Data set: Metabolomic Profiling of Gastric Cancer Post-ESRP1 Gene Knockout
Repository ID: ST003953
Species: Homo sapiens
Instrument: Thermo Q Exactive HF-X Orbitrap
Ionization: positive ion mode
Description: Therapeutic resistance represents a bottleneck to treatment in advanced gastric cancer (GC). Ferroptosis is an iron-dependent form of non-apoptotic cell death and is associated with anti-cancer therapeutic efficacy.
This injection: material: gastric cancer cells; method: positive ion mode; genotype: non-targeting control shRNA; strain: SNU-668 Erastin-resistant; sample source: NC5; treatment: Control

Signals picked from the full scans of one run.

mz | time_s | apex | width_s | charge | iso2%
102.092 | 1 | 7.2e6 | 1 | - | -
280.162 | 1 | 8.1e5 | 24 | - | -
95.049 | 2 | 9.7e5 | 2 | - | -
324.216 | 2 | 8.5e5 | 24 | - | -
85.078 | 3 | 8.9e5 | 7 | - | -
102.092 | 4 | 9.3e6 | 4 | 1 | -
83.061 | 4 | 2.2e6 | 25 | - | -
85.102 | 4 | 1.7e6 | 15 | - | -
88.076 | 5 | 7.1e6 | 5 | - | -
186.043 | 6 | 8.1e5 | 21 | - | -
84.096 | 6 | 1.5e6 | 5 | - | -
94.045 | 6 | 8.5e6 | 3 | - | -
110.009 | 8 | 8.1e6 | 2 | - | -
102.092 | 9 | 8.1e6 | 3 | - | -
74.061 | 9 | 2.4e6 | 17 | - | -
143.997 | 9 | 7.9e5 | 23 | - | -
88.076 | 10 | 7.0e6 | 3 | - | -
94.045 | 10 | 8.3e6 | 4 | 1 | -
102.092 | 10 | 7.8e6 | 7 | 1 | -
94.545 | 10 | 1.1e6 | 2 | - | -
113.964 | 11 | 3.2e6 | 19 | - | -
100.025 | 12 | 4.8e6 | 6 | - | -
82.014 | 12 | 3.1e6 | 9 | - | -
94.546 | 12 | 8.1e5 | 5 | - | -
159.969 | 13 | 1.9e6 | 24 | - | -
95.049 | 13 | 8.4e5 | 3 | - | -
181.101 | 13 | 7.4e5 | 23 | - | -
111.117 | 14 | 2.5e6 | 19 | - | -
81.070 | 14 | 2.8e6 | 13 | - | -
103.112 | 14 | 9.7e6 | 24 | - | -
94.045 | 14 | 6.4e6 | 4 | - | -
88.076 | 15 | 7.1e6 | 14 | - | -
79.076 | 15 | 1.8e6 | 25 | - | -
199.169 | 15 | 2.1e6 | 25 | - | -
85.102 | 16 | 1.5e6 | 9 | - | -
84.066 | 16 | 9.1e5 | 3 | - | -
110.009 | 17 | 9.6e6 | 6 | - | -
114.091 | 17 | 5.2e6 | 8 | - | -
84.078 | 17 | 1.7e6 | 10 | - | -
102.092 | 17 | 6.8e6 | 6 | 1 | -
84.067 | 17 | 1.2e6 | 6 | - | -
84.078 | 17 | 1.1e6 | 5 | - | -
95.049 | 18 | 9.1e5 | 5 | - | -
371.100 | 19 | 7.8e5 | 20 | 1 | -
130.050 | 19 | 7.6e5 | 8 | - | -
100.025 | 19 | 3.8e6 | 2 | - | -
119.086 | 19 | 3.1e6 | 22 | - | -
84.084 | 19 | 1.1e6 | 4 | - | -
445.119 | 20 | 8.7e5 | 25 | - | -
104.115 | 20 | 7.8e5 | 25 | - | -
84.096 | 20 | 1.2e6 | 7 | - | -
223.063 | 20 | 1.0e6 | 23 | - | -
122.126 | 21 | 2.2e6 | 2 | - | -
195.065 | 22 | 9.7e5 | 24 | - | -
102.092 | 22 | 6.4e6 | 4 | - | -
86.993 | 23 | 1.2e7 | 2 | - | -
73.532 | 23 | 7.4e6 | 2 | - | -
129.040 | 23 | 6.0e6 | 2 | 1 | 18
94.545 | 23 | 1.6e6 | 2 | - | -
160.037 | 23 | 9.0e5 | 3 | - | -
82.066 | 23 | 1.2e7 | 2 | - | -
83.536 | 23 | 6.8e6 | 3 | - | -
83.038 | 23 | 5.7e6 | 3 | - | -
88.991 | 23 | 2.7e6 | 2 | - | -
95.044 | 23 | 2.7e6 | 3 | - | -
71.030 | 23 | 2.1e6 | 3 | - | -
91.045 | 23 | 1.7e6 | 3 | - | -
74.531 | 23 | 1.6e6 | 2 | - | -
117.991 | 23 | 1.6e6 | 2 | - | -
141.051 | 23 | 1.1e6 | 3 | - | -
161.029 | 23 | 1.1e6 | 3 | - | -
124.041 | 23 | 1.0e6 | 3 | - | -
140.055 | 23 | 8.7e5 | 2 | - | -
231.970 | 23 | 8.5e5 | 2 | - | -
138.027 | 23 | 7.8e5 | 2 | - | -
251.001 | 23 | 7.8e5 | 2 | - | -
178.048 | 23 | 7.5e5 | 3 | - | -
274.017 | 23 | 7.5e5 | 2 | - | -
82.014 | 24 | 1.0e7 | 2 | 1 | 17
171.066 | 24 | 9.9e6 | 3 | 1 | 7
123.040 | 24 | 8.8e6 | 3 | 1 | 16
218.983 | 24 | 8.6e6 | 2 | 1 | 26
152.036 | 24 | 7.3e6 | 2 | 1 | 8
261.030 | 24 | 6.9e6 | 2 | 1 | 28
146.030 | 24 | 6.6e6 | 2 | 1 | 14
241.999 | 24 | 6.3e6 | 2 | 1 | 27
145.034 | 24 | 5.8e6 | 3 | 1 | 15
142.071 | 24 | 5.4e6 | 3 | 1 | 14
111.010 | 24 | 5.4e6 | 2 | - | -
188.077 | 24 | 5.0e6 | 3 | - | -
148.051 | 24 | 4.5e6 | 3 | 1 | -
165.061 | 24 | 4.3e6 | 3 | 1 | 12
103.561 | 24 | 3.2e6 | 3 | - | -
123.014 | 24 | 3.0e6 | 3 | - | -
284.046 | 24 | 3.0e6 | 2 | 1 | 34
87.994 | 24 | 2.8e6 | 2 | - | -
83.039 | 24 | 2.7e6 | 3 | - | -
200.973 | 24 | 2.4e6 | 2 | - | -
118.035 | 24 | 2.3e6 | 3 | - | -
91.543 | 24 | 2.3e6 | 3 | - | -
